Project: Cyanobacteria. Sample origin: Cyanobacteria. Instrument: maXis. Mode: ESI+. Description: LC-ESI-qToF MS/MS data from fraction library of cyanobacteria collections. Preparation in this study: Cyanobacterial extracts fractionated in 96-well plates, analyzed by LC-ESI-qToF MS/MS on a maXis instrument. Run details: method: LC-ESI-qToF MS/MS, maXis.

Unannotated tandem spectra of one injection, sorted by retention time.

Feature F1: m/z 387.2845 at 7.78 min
strong (>30%): 217.1214 258.1591 299.1622 369.2389
medium (5-30%): 177.0881 181.0853 195.0955 221.1172 257.1566 259.1610 261.1460 275.1604 287.1637 298.1464 300.1632 301.1748 307.2667 370.2607

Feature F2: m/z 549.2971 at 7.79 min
strong (>30%): 311.1887 434.2012 448.2142 461.1956 493.2632 521.2543 522.2560
medium (5-30%): 181.0026 284.1083 329.1918 387.0318 447.2143 449.2303 450.2440 476.3211 494.2613 502.1747 504.2770

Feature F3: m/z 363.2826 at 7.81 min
strong (>30%): 234.1597 275.1622
medium (5-30%): 135.0788 233.1528 235.1626 247.1664 274.1575 276.1645 345.2406 346.2491
weak (<5%): 110.0332 251.1642 266.1475 277.2168

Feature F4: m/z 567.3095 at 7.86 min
strong (>30%): 213.1335 226.9465 270.1710 281.1347 421.1996 435.2214 439.2158 449.2257 451.2450 493.2625 494.2675 496.2813 509.2201 523.2708 524.2731 539.2718 540.2722 549.2512

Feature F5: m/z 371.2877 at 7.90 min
strong (>30%): 369.2417 369.2969
medium (5-30%): 106.0866 109.1018 127.8624 155.0822 186.1381 241.0814 241.1927 254.8949 297.2070 313.2182 316.7702 324.7272 332.2025 350.2534 351.0520 353.2452

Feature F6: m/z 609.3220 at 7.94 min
strong (>30%): 485.2338 487.2160 494.2646 500.2216 515.2460 531.2427 549.2492 550.2563 551.2576 559.2320 560.2415 591.2525
medium (5-30%): 457.2230 477.2236 487.2487 504.2510 521.2584 522.2585

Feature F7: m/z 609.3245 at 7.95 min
strong (>30%): 476.2179 477.2251 486.2032 503.2428 504.2437 515.2415 531.2379 532.2444 549.2493 550.2561 551.2552 559.2321 560.2372 577.2462 591.2588
medium (5-30%): 485.2354 521.2502 522.2542

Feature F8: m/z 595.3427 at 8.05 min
strong (>30%): 226.9556 284.3065 299.0911 379.1927 407.2267 408.2269 435.2124 436.2254 480.2366 481.2469 493.2620 508.2475 509.2590 539.2736 540.2607 567.3006 568.2609 568.2963

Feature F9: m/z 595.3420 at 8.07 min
strong (>30%): 135.1195 158.9643 407.2223 435.2241 480.2428 490.2422 491.2370 508.2419 509.2405 529.3301 539.2632 540.2711 567.2913 568.3008
medium (5-30%): 365.2663 414.3466 559.3268 569.3015

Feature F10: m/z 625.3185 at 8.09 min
strong (>30%): 451.2139 465.2269 466.2358 494.2662 504.2477 523.2305 537.2479 538.2538 565.2410 566.2466 623.2482
medium (5-30%): 452.2142 493.2123 493.2592 503.2493 521.2540 547.2354 548.2300

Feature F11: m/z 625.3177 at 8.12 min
strong (>30%): 451.2112 452.2151 465.2255 466.2313 492.2136 493.2555 503.2424 504.2427 537.2466 538.2561 539.2557 547.2321 565.2419 566.2518 623.2443
medium (5-30%): 509.2193 521.2480 523.2367

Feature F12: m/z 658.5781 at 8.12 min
strong (>30%): 236.1490 237.1534 420.2961 421.3002 456.3690 474.3776 655.3794
medium (5-30%): 159.0649 238.1499 257.1687 289.1723 321.1346 346.2418 365.9481 366.1727 419.2300 475.3852 569.3654

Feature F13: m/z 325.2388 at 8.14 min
strong (>30%): 163.1109 277.2156
medium (5-30%): 91.0530 135.1157 168.0625 177.1270 185.0494 198.1853 208.1075 241.1908 259.2086 267.2632 276.8921 277.7702 278.2111 280.1596 291.2168 323.1736

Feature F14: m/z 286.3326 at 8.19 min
strong (>30%): 282.7509 284.2952
medium (5-30%): 154.9770 155.1108 165.1635 168.9025 171.1180 183.8799 190.1653 208.0910 209.1486 220.9323 244.1081 257.2883 258.2530 259.1267 271.8571 284.3316

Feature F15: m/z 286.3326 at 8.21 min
strong (>30%): 118.1186 127.0726 133.0629 189.1594 207.1819 208.1596 211.1703 220.9356 222.8972 239.8829 243.0614 243.2351 261.1771 267.2080 268.2927 284.1974 284.2973

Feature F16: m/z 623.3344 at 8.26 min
strong (>30%): 477.2214 485.2319 486.2131 489.2303 493.2422 503.2399 504.2435 531.2383 532.2419 538.2547 549.2492 550.2534 551.2614 559.2324 560.2359 577.2518 578.2545 606.2836

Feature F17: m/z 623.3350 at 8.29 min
strong (>30%): 477.2310 478.2351 485.2367 494.2663 503.2422 517.2236 521.2507 531.2385 532.2455 549.2499 550.2579 551.2609 559.2344 577.2453 605.2812 606.2818
medium (5-30%): 476.2221 522.2292

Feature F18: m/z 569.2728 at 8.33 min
strong (>30%): 158.1191 158.9634 169.0192 185.9827 226.9515 227.9526 233.9456 294.9382 337.1967 371.7020 373.2419 435.2310 450.7335 451.1560 503.2647 528.0043 567.2650 567.4774

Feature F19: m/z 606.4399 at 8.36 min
strong (>30%): 503.2437 515.2393 531.2370 550.2571 559.2350 591.2657 592.2642 603.4111 604.4098
medium (5-30%): 477.2764 486.2447 515.2810 532.2400 549.2421 560.2319 572.6088 577.2463 598.9829

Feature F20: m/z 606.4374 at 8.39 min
strong (>30%): 517.2214 531.2355 532.2371 551.2584 559.2319 560.2379 591.2554 592.2617 603.4123
medium (5-30%): 315.2226 333.1787 334.7495 404.9157 478.3351 515.2432 549.2477 553.2065 570.3439

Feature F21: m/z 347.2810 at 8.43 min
strong (>30%): 303.2335 345.2380
medium (5-30%): 121.1048 135.0772 140.0101 217.1962 230.9368 232.0205 235.1283 241.8018 276.0870 277.2189 280.9150 283.1505 289.0873 307.8886 327.2137 345.1660

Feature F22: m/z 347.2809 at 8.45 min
strong (>30%): 345.2415
medium (5-30%): 131.0859 141.1238 158.9313 189.1690 240.1096 247.2032 249.1528 263.0667 277.1895 278.0680 278.1111 303.1003 303.2390 304.2688 329.2004 335.7379 339.2360

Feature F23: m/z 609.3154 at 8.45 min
strong (>30%): 177.1181 460.2269 476.2226 493.2911 497.2187 503.2415 515.2418 531.2374 532.2404 535.2340 549.2492 550.2621 551.2565 559.2356 578.2599 591.2579 594.2408 606.3550

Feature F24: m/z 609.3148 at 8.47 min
strong (>30%): 288.9138 476.2207 477.2205 521.2518 531.2395 532.2525 549.2597 550.2648 551.2618 591.2570 592.2610 607.2591 607.3306
medium (5-30%): 222.0765 472.9035 476.8448 577.3519 606.4000

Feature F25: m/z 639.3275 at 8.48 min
strong (>30%): 277.1826 389.2090 407.2382 451.2110 452.2109 465.2292 466.2324 492.2210 494.2632 504.2439 521.2507 523.2380 538.2551 547.2330 548.2291 565.2446 565.3053 637.2657

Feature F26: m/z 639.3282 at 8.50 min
strong (>30%): 243.0893 258.1037 422.2406 436.2824 451.2288 465.2338 465.3612 493.2589 509.2151 522.2588 537.2433 538.2559 549.1386 565.2397 566.2455 581.2488 636.4153 637.2745

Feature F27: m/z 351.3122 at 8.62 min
strong (>30%): 115.0536 145.0316 169.1905 181.1552 209.0490 227.1969 250.9367 293.2876 311.1198 311.2966 333.2753 334.2785 349.1844 349.2805
medium (5-30%): 169.0249 175.0112 183.2124 317.1041

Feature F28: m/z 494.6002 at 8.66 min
strong (>30%): 183.0372 213.2091 226.9466 229.1714 267.1028 282.8058 288.9206 322.2408 327.2462 330.0634 340.2111 358.1417 373.7157 423.1996 424.2153 465.3788 488.8768 492.9414

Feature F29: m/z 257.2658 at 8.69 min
strong (>30%): 58.0767 93.0737 95.0866 109.0181 111.0783 117.0922 121.0993 123.1145 126.1063 159.1374 187.1764 191.1801 215.2040 219.2126 234.9272 238.2171 247.7946 255.1812

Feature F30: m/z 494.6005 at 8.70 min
strong (>30%): 184.9076 185.1647 226.9480 237.1159 242.2915 249.1904 265.1327 267.1159 296.2116 330.6711 348.0844 356.9305 437.1521 451.3052 457.0339 477.3294 484.8862 491.7717

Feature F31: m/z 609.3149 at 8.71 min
strong (>30%): 550.2565 551.2614
medium (5-30%): 435.2154 436.2184 450.2400 451.2379 463.2118 477.2278 478.2329 521.2207 533.2538 535.2347 536.2399 552.2648 591.2598
weak (<5%): 449.2322 515.2445 549.2471

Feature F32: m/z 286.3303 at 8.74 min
strong (>30%): 284.2962
medium (5-30%): 125.1319 132.9925 135.0521 187.0869 191.8440 207.1313 222.0561 241.1006 252.2499 253.1166 253.2052 266.1514 268.3077 284.3427

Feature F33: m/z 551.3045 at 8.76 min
strong (>30%): 226.9516 249.1437 294.7244 401.2783 403.1578 420.2272 421.7570 434.2479 435.2600 464.2132 464.5519 477.2347 481.1440 501.2471 521.3255 546.6860 548.8887 549.3202

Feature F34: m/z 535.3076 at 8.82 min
strong (>30%): 447.2159 448.2220 507.2769 533.2524
medium (5-30%): 174.0072 266.9893 283.2815 348.0661 366.3636 433.2096 434.2461 436.2678 463.2837 464.2922 506.2326 508.2744 518.2311 521.2589

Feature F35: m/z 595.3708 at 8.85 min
strong (>30%): 421.2401 522.2935 567.2975 568.2930
medium (5-30%): 84.8979 342.2034 343.2016 350.1962 372.9163 406.7526 478.1059 479.2458 480.2420 487.2024 491.1234 511.2608 523.3006 548.9763

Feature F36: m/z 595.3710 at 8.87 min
strong (>30%): 266.2811 359.1483 421.2428 435.2560 476.2558 479.2452 493.2601 507.2747 522.2953 523.3059 525.1572 535.3050 567.3013 569.3153
medium (5-30%): 260.2120 327.2299 558.3967 568.3034

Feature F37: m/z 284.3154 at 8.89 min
strong (>30%): 88.0882 95.0859 97.0637 109.1036 135.1172 136.1203 149.1336 189.0242 191.1803 247.2412 265.2513
medium (5-30%): 111.1142 129.0923 164.1460 209.1918 213.1874 224.1694 282.2788

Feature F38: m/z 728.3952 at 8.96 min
strong (>30%): 710.3314 711.3419
medium (5-30%): 158.9642 319.2235 382.8145 466.2324 475.2181 495.3932 503.2407 578.3157 596.3297 616.3132 634.3182 635.3188 651.3177 652.2999 712.3360 725.4684

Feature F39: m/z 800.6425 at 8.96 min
strong (>30%): 184.0745
medium (5-30%): 162.1130 226.9486 236.1523 301.0880 336.9354 369.1917 418.2484 437.1780 453.3333 474.3805 517.2857 537.2461 638.5023 693.4407 717.4204 766.5650 798.5911

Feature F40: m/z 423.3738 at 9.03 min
strong (>30%): 125.0943 159.1175 173.1348 272.8808 288.9187 313.1980 319.1173 341.2115 351.1587 393.8009 421.2856 421.3328 421.7454
medium (5-30%): 163.1535 312.8535 349.2039 353.7174 408.3728

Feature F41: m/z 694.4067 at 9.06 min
strong (>30%): 676.3514 677.3484
medium (5-30%): 226.9523 288.9170 384.8694 443.2108 487.2173 501.2233 504.2444 588.3266 600.3320 601.3373 616.3239 617.3265 618.3344 678.3538 691.2375 692.4598

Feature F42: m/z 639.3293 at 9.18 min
strong (>30%): 97.0621 309.2411 422.2446 451.2166 465.2237 467.2690 492.2159 503.2488 504.2391 507.2733 535.2694 536.2737 552.2719 553.2764 562.2404 579.2631 621.2684 637.2809

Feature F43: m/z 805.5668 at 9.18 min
strong (>30%): 144.1056 184.0730 226.9481 373.1118 441.1711 493.2750 494.2892 495.2225 625.4483 630.5142 678.3974 717.4155 718.4319 719.4097 788.5007
medium (5-30%): 184.9236 236.1759 689.4116

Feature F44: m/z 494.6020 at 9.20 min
strong (>30%): 108.0871 158.9510 220.9318 242.2875 288.3567 288.9205 312.8517 319.7876 323.1624 356.9034 367.1704 379.7978 423.7271 426.2128 458.9661 470.7072 484.7581 491.7795

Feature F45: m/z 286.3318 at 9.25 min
strong (>30%): 135.1118 162.0616 192.1383 220.9278 224.8511 231.8505 239.0403 247.1806 279.1632 284.2548 284.2916

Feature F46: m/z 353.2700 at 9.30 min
strong (>30%): 95.0147 97.0464 147.0814 221.1493 254.8315 260.3047 262.8888 279.2966 295.2846 296.2867 303.8416 313.2881 315.3135 322.2122 331.3008 336.2518 351.2430 351.2851

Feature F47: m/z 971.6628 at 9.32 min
strong (>30%): 226.9478 659.3564 731.3764 842.4959 869.4935 883.5020 884.5025 885.5130
medium (5-30%): 317.0744 347.1168 362.9272 363.0921 491.1758 547.3901 627.2745 663.4365 767.3954 954.5835

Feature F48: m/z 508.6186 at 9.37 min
strong (>30%): 211.1217 215.9627 238.9107 243.9437 270.3080 301.2174 371.2567 371.3219 376.2960 429.3808 442.8799 467.3538 471.7861 475.8052 483.9384 488.3386 505.3531 506.6130

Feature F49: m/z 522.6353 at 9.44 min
strong (>30%): 190.0974 226.9576 252.8752 258.1931 261.9602 270.3201 318.8628 320.8560 351.1830 386.8137 409.2920 413.1776 452.2602 478.2355 480.3002 485.3543 498.4783 519.3039

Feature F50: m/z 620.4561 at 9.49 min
strong (>30%): 321.2871 357.2114 359.1168 409.3277 550.2537 609.9249 617.8521 617.9341 618.4478 618.5101
medium (5-30%): 144.0767 226.9500 284.9171 341.2755 404.2432 420.8972 526.7980 545.2614

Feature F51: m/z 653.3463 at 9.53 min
strong (>30%): 465.2268 503.2446 549.2868 550.2902 566.2875 576.2708 593.2733 635.2867
medium (5-30%): 421.2390 422.2471 492.2129 501.2265 521.2972 551.2690 565.2769 567.2925 575.2661 607.2888

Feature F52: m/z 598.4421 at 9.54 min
strong (>30%): 144.0769 183.1205 210.1144 226.9420 251.1790 254.1361 283.2005 362.9276 463.9030 498.3096 549.2971 557.3144 579.4471 587.4299 595.9209 596.3087 596.4176 596.9344

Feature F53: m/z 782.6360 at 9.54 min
strong (>30%): 144.1031 226.9497 474.3782 679.4152 681.4066 750.5488 751.5463
medium (5-30%): 147.1211 242.9478 300.9109 309.2095 371.1772 377.2354 464.8806 475.3790 538.2360 752.5672 780.5001

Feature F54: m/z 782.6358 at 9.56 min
strong (>30%): 474.3783 475.3822 512.3214 693.4229 750.5487 751.5594 752.5640
medium (5-30%): 226.9502 236.1480 285.2447 315.1065 428.9001 446.8819 469.2726 555.3091 644.3695 779.5040 780.4927

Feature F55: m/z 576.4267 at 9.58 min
strong (>30%): 169.0998 232.1343 276.1499 285.2280 303.2177 404.7247 410.7565 412.2887 412.9151 490.1754 508.9820 538.1626 552.2440 565.0307 572.5298 573.3958 573.5475 574.4084

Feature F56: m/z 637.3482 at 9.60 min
strong (>30%): 559.2708 587.2668 619.2917
medium (5-30%): 226.9520 362.9219 422.2444 430.9075 459.2238 472.2242 473.2321 503.2491 515.2416 541.2177 550.2906 560.2720 588.2607 591.2589 620.2916

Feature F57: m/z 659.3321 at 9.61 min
strong (>30%): 159.0840 226.9500 241.1306 278.1905 424.2230 483.2962 539.2150 572.3087 598.7100 599.2585 600.2667 605.5503 615.2775 627.2562 635.8711 641.2631 642.2944 657.4415

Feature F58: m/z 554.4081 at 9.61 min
strong (>30%): 166.2116 200.9582 218.9148 282.9560 286.2489 401.3037 410.7585 425.4205 534.5677 543.8762 544.4022 551.8823 552.0985 552.3527 552.8960
medium (5-30%): 197.1042 299.2529 402.3063

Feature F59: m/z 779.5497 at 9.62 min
strong (>30%): 474.3765 750.5490
medium (5-30%): 170.1180 184.0709 236.1496 434.3371 456.3685 457.3692 474.5138 512.3220 513.3249 553.2924 641.3770 714.3046 733.0381 751.5522 752.5617 777.4726

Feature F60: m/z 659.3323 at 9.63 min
strong (>30%): 537.2199 599.2630 600.2668 627.2559 641.2651 642.2697
medium (5-30%): 252.8718 288.1201 385.3941 497.4745 502.2299 505.2442 526.1956 529.7112 571.2396 583.2583 628.2598 657.3836
